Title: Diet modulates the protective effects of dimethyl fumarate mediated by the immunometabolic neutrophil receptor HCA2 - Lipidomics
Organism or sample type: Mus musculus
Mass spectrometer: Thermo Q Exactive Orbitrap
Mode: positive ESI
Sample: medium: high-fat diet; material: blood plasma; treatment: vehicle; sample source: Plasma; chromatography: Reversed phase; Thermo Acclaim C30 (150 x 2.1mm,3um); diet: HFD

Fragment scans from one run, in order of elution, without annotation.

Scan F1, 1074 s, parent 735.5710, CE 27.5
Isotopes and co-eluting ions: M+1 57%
strong (>30%): 91.954 349.214 367.226 735.565
medium (5-30%): 65.950 71.908 177.043 324.958

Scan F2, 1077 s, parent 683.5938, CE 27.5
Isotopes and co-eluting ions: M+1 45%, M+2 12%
strong (>30%): 683.598
medium (5-30%): 91.951 91.956 129.853 135.175 341.059 454.354

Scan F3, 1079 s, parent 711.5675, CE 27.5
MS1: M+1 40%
strong (>30%): 91.949 91.954 343.226 711.566
medium (5-30%): 241.201 459.426 554.799

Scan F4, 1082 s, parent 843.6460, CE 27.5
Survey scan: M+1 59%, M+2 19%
strong (>30%): 184.074
medium (5-30%): 86.097 91.951 843.641
weak (<5%): 89.108 128.057 135.845 413.959 581.748

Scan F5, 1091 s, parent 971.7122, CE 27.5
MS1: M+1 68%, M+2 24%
strong (>30%): 91.949 91.955 122.988 273.112 276.792 341.178 803.604 818.621
medium (5-30%): 151.092

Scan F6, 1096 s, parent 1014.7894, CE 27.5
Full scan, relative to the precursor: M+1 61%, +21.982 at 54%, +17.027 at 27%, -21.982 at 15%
strong (>30%): 91.949 282.280 310.311
medium (5-30%): 91.956 98.079 131.171 176.048 184.075 184.782

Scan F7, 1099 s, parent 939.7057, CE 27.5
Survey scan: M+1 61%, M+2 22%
strong (>30%): 317.210 939.709
medium (5-30%): 635.469 645.487 659.466
weak (<5%): 91.949 91.955 95.086 109.102 133.101

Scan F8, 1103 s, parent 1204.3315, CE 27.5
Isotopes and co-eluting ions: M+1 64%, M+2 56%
strong (>30%): 91.949 91.956
medium (5-30%): 284.067 299.063 392.327 397.458

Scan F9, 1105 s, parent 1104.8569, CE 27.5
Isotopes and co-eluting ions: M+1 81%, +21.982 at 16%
strong (>30%): 184.074
medium (5-30%): 86.097 91.949
weak (<5%): 107.844 365.960

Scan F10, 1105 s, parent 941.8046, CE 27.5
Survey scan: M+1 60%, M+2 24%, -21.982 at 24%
strong (>30%): 184.074
medium (5-30%): 91.953 696.403
weak (<5%): 105.989 317.209 360.291 554.145

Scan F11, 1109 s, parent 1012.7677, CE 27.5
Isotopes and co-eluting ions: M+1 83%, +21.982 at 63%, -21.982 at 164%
strong (>30%): 91.953 120.967 402.239 463.224 633.524
medium (5-30%): 277.942 306.789 323.095 408.326 430.268 708.954 718.934

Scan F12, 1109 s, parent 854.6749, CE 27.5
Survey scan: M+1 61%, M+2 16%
strong (>30%): 60.056 60.081 91.954
medium (5-30%): 72.902 91.948 157.973 184.074 367.717 417.832

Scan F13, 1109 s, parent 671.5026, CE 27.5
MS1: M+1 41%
strong (>30%): 197.081
medium (5-30%): 91.952 147.117 149.134

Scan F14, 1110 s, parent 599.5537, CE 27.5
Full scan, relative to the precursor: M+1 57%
strong (>30%): 91.950 95.086 98.955 106.931 121.102 149.133 177.164 183.074 311.073 456.177 457.204 519.392 555.080
medium (5-30%): 81.070 84.953

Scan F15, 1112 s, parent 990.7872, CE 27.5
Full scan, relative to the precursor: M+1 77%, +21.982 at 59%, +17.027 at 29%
strong (>30%): 282.280
medium (5-30%): 91.952 310.311
weak (<5%): 81.070 282.248 307.302 807.733

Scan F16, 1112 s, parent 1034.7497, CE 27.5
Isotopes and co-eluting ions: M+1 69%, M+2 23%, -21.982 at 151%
strong (>30%): 91.953 1034.759
medium (5-30%): 99.914 420.101 724.739 753.480 895.071

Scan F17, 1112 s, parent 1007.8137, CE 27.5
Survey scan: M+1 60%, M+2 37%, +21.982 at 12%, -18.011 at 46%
strong (>30%): 82.901 91.953 176.223 177.785 190.816 789.750 842.622

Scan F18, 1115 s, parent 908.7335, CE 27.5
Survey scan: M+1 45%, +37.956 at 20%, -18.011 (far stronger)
strong (>30%): 70.918 91.953 184.075 339.290
medium (5-30%): 99.967

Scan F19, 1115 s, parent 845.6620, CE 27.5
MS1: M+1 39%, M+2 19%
strong (>30%): 91.954 184.074 845.661
medium (5-30%): 223.745 367.975 700.016 842.301

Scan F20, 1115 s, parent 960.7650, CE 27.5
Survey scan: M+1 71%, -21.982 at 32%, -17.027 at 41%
strong (>30%): 91.951 649.521
medium (5-30%): 81.070 200.819 201.238 326.856 387.029 393.949 426.473 623.503 663.638 754.886

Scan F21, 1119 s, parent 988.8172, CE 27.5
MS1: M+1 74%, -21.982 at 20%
strong (>30%): 988.818
medium (5-30%): 85.998 90.953 91.953 109.869 173.864 226.952 464.912 984.123

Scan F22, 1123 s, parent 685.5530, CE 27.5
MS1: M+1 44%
strong (>30%): 317.211 685.557
medium (5-30%): 91.952 104.936 451.253 452.201
weak (<5%): 129.978

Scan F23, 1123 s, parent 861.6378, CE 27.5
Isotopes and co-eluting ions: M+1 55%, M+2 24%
strong (>30%): 91.949 105.101 184.074 617.113 669.767 834.525 840.101

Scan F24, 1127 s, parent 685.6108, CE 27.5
strong (>30%): 91.950 317.210 685.605
medium (5-30%): 430.799

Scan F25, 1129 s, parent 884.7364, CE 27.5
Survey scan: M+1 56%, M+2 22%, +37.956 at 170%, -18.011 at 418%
strong (>30%): 91.950 184.074 601.519
medium (5-30%): 95.086 334.232

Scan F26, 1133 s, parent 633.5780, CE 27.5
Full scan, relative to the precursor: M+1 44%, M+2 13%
strong (>30%): 633.579
medium (5-30%): 91.948 91.954 93.037 108.062 261.232

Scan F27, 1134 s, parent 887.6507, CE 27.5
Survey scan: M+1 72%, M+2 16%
strong (>30%): 91.953 184.074
medium (5-30%): 91.922 173.881 175.012 179.139 219.167 347.058

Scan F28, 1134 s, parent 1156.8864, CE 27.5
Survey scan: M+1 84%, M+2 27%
strong (>30%): 184.074
medium (5-30%): 86.097 91.947 91.954 263.304 274.783 303.034 410.913 451.720 836.626 1011.619
weak (<5%): 109.025 281.234

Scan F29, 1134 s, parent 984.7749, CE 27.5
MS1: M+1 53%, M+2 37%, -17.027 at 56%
strong (>30%): 126.143 200.182 232.141 787.953 871.027

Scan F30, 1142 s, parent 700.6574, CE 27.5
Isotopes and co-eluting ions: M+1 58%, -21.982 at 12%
strong (>30%): 91.949 700.663
medium (5-30%): 91.955 249.056 543.591

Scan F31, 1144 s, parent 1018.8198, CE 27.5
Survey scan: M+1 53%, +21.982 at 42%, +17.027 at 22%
strong (>30%): 91.951 282.280
medium (5-30%): 71.011 74.092 202.241 223.090 263.024 310.310 730.567 970.385

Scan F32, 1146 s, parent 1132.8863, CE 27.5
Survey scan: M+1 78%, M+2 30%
strong (>30%): 184.074
medium (5-30%): 86.097 91.952

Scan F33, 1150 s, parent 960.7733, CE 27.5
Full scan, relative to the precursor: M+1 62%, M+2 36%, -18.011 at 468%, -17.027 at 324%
strong (>30%): 91.949 98.133 134.148 191.005 257.893 293.879 360.394 531.311
medium (5-30%): 79.036

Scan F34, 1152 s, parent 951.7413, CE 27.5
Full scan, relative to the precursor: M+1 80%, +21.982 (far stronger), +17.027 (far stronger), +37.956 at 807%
strong (>30%): 81.070 91.949 101.094 105.071 269.227 406.897 947.128
medium (5-30%): 113.035

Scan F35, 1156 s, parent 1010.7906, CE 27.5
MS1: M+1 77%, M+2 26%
strong (>30%): 91.953 337.986 804.737
medium (5-30%): 90.005 320.069 1004.040

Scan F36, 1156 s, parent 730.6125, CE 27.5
strong (>30%): 91.951
medium (5-30%): 96.907 108.010 156.126 169.998 215.184 260.726 353.867

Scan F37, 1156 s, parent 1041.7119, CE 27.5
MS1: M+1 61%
strong (>30%): 91.952 120.966 192.055 205.771 206.833 214.997 469.706 973.718

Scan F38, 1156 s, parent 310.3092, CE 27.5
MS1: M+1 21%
strong (>30%): 310.311
weak (<5%): 82.080 279.808

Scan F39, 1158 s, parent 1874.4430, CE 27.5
strong (>30%): 669.495 923.717 973.724 974.732
medium (5-30%): 144.077 160.433 162.379 175.233 218.124 239.918 300.311 353.940 554.565 591.322 897.891

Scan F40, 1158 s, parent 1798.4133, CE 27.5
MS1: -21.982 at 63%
strong (>30%): 388.705 572.947 839.552 897.695 898.705 923.713 924.708 1712.906
medium (5-30%): 129.521 139.010 151.917 152.190 159.399 215.845 234.378

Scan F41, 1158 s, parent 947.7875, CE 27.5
strong (>30%): 91.953 301.151 518.622
medium (5-30%): 83.014 104.954 136.128 306.380 515.499

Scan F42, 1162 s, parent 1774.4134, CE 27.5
strong (>30%): 188.942 198.333 237.350 239.397 245.209 247.532 645.494 923.726 949.738 950.730 1194.845 1505.583

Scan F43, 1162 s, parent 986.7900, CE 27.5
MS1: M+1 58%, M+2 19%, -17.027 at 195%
strong (>30%): 91.949 95.257 167.424 365.848
medium (5-30%): 82.319 97.761 130.394 167.136

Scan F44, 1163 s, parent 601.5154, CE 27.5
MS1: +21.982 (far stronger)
strong (>30%): 67.055 69.070 81.070 83.086 91.949 95.086 109.101
medium (5-30%): 107.086 152.022 579.745

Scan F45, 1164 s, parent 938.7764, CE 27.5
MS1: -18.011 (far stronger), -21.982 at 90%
strong (>30%): 81.070 91.952 95.086 150.923 208.234 309.770 598.359
medium (5-30%): 65.945 67.055 100.916

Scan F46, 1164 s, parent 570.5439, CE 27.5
strong (>30%): 67.038 71.086 81.070 91.927 91.954 99.913 109.102 230.896 267.824

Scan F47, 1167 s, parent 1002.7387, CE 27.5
strong (>30%): 74.060 74.097 91.954 107.938 140.997 146.157 175.112 200.878 228.113 270.016 281.799 392.992 440.012 620.322 909.340

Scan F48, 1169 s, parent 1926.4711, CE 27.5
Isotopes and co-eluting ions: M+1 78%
strong (>30%): 949.725 999.743
medium (5-30%): 169.413 392.313 515.778 648.680 669.483 695.505 947.029 1416.731 1525.562

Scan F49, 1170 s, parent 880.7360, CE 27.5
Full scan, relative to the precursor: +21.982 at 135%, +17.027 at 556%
strong (>30%): 91.953 184.075 436.301 723.774
medium (5-30%): 95.086 147.818 217.095 410.360

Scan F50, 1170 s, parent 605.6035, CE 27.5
strong (>30%): 80.052 91.949 91.955 93.037 131.108 202.176 244.839 339.722 533.902 605.611

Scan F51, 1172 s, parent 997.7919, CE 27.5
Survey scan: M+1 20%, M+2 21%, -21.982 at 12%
strong (>30%): 79.055 81.070 91.055 91.952 92.058 93.070 95.086 105.070 107.086 121.103 133.101 184.074 203.180 634.309 787.927

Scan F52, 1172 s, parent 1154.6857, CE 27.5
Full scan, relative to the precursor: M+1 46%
strong (>30%): 90.977 91.952 158.965
medium (5-30%): 148.944 199.845 213.860 276.058 712.512 925.874 950.715 1066.275 1076.818

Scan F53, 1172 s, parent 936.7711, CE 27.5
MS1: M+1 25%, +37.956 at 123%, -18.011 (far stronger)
strong (>30%): 91.949 91.956
medium (5-30%): 76.913 86.022 132.085 158.142 160.865 173.214 226.083 285.916 294.030 652.464 837.498

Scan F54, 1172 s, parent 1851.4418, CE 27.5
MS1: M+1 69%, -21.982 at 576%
strong (>30%): 306.065 405.989 410.154 487.350 501.538 521.169 628.811 821.276 923.715 949.736 950.741 1245.866 1498.359
medium (5-30%): 138.189 165.136 169.893 200.876 201.781 223.253 242.338

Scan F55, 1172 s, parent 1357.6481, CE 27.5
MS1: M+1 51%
strong (>30%): 158.964 226.953
medium (5-30%): 717.304 860.134

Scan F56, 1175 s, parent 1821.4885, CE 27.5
strong (>30%): 141.734 203.180 231.214 294.085 337.273 358.317 386.028 623.509 820.986 832.680 1006.126 1310.832

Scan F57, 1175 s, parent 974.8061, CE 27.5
strong (>30%): 91.949 91.955 92.959 111.918 143.861 226.951 536.628 556.635 603.885 645.489 670.487 960.982

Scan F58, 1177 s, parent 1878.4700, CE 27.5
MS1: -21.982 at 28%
strong (>30%): 645.489 925.730 975.746 976.751
medium (5-30%): 203.177 337.274 358.177 365.296 378.657 389.719 491.743 599.500 646.497 649.521 669.490 671.502 695.506 926.732 950.732 1093.356 1625.595
weak (<5%): 176.174

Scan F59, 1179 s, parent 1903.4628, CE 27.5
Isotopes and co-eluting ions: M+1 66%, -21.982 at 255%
strong (>30%): 645.487 695.496 949.734 950.740 975.745 976.745 1035.753 1552.010 1687.696
medium (5-30%): 509.897 518.658 855.792 924.662 1518.817

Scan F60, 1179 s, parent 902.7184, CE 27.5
strong (>30%): 91.954 902.721
medium (5-30%): 72.945 81.070 85.903 101.122 153.122 175.855 184.074 225.275 285.065 294.063 396.460 785.022
